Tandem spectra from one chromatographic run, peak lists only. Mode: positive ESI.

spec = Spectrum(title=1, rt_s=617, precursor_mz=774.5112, data={774.508: 100, 772.496: 33, 717.448: 15, 535.502: 17, 386.270: 24, 353.167: 21, 334.163: 25, 259.105: 14, 113.125: 14, 95.075: 15})

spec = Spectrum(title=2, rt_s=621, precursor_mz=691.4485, data={691.451: 50, 689.479: 53, 688.476: 100, 632.442: 15, 631.422: 15, 576.352: 18, 369.151: 15, 253.110: 14, 251.094: 22, 190.112: 14})

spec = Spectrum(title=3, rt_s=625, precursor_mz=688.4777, data={688.475: 100, 686.442: 16, 685.438: 35, 630.441: 6, 629.461: 7, 628.462: 10, 576.355: 7, 308.148: 16, 288.132: 9, 251.091: 25})

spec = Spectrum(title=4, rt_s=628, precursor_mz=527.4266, data={527.426: 100, 525.389: 18, 494.085: 16, 445.132: 13, 414.994: 13, 302.956: 13, 243.102: 15, 240.161: 13, 221.015: 13, 190.899: 16})

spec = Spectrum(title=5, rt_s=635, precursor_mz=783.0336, data={780.534: 29, 638.607: 29, 422.767: 27, 261.166: 28, 258.163: 60, 230.135: 28, 229.137: 72, 200.118: 31, 184.072: 100, 87.042: 30})

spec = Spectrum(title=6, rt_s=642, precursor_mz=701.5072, data={701.499: 100, 698.456: 24, 485.278: 18, 451.271: 21, 293.202: 18, 221.121: 20, 213.041: 18, 177.124: 20, 157.137: 21, 110.103: 17})

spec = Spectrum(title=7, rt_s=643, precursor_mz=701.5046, data={701.499: 100, 699.564: 19, 699.471: 16, 698.942: 16, 641.883: 16, 589.383: 21, 507.662: 16, 460.319: 19, 235.162: 19, 157.122: 24})

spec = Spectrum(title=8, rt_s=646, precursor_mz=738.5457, data={738.545: 100, 736.448: 18, 735.483: 15, 735.464: 15, 335.990: 13, 283.266: 15, 233.072: 14, 186.124: 13, 185.117: 13, 164.921: 16})

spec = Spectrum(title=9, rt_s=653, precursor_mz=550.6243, data={550.624: 100, 489.993: 12, 404.994: 13, 293.143: 12, 291.017: 12, 205.110: 12, 203.122: 15, 156.952: 12, 142.940: 23, 96.923: 13})

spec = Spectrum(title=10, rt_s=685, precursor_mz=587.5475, data={587.543: 100, 585.448: 17, 545.558: 14, 529.159: 12, 448.888: 13, 394.242: 17, 327.220: 12, 316.211: 14, 195.095: 12, 168.953: 12})

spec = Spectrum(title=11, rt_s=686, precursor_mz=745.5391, data={745.543: 100, 741.497: 26, 685.515: 30, 607.190: 25, 603.536: 35, 415.268: 29, 317.180: 25, 287.181: 26, 146.915: 25, 87.044: 25})

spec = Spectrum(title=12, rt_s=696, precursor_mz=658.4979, data={658.496: 100, 656.488: 37, 655.543: 17, 589.473: 36, 546.381: 38, 544.357: 17, 446.076: 16, 436.252: 17, 225.076: 32, 158.972: 16})

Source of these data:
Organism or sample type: Mus musculus
Acquired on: maXis
Study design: Metabolomes of organs from germ-free and specific pathogen free female mice were profiled to see how the microbiota shapes the chemistry of many body sites. Tissues were extracted with ethanol-water or methanol-water, with blanks and pooled mixes included.
Extract: ethanol-water (9:1)
Health: healthy
Method: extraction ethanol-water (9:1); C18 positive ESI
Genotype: specific pathogen free
Sex: female
Dataset: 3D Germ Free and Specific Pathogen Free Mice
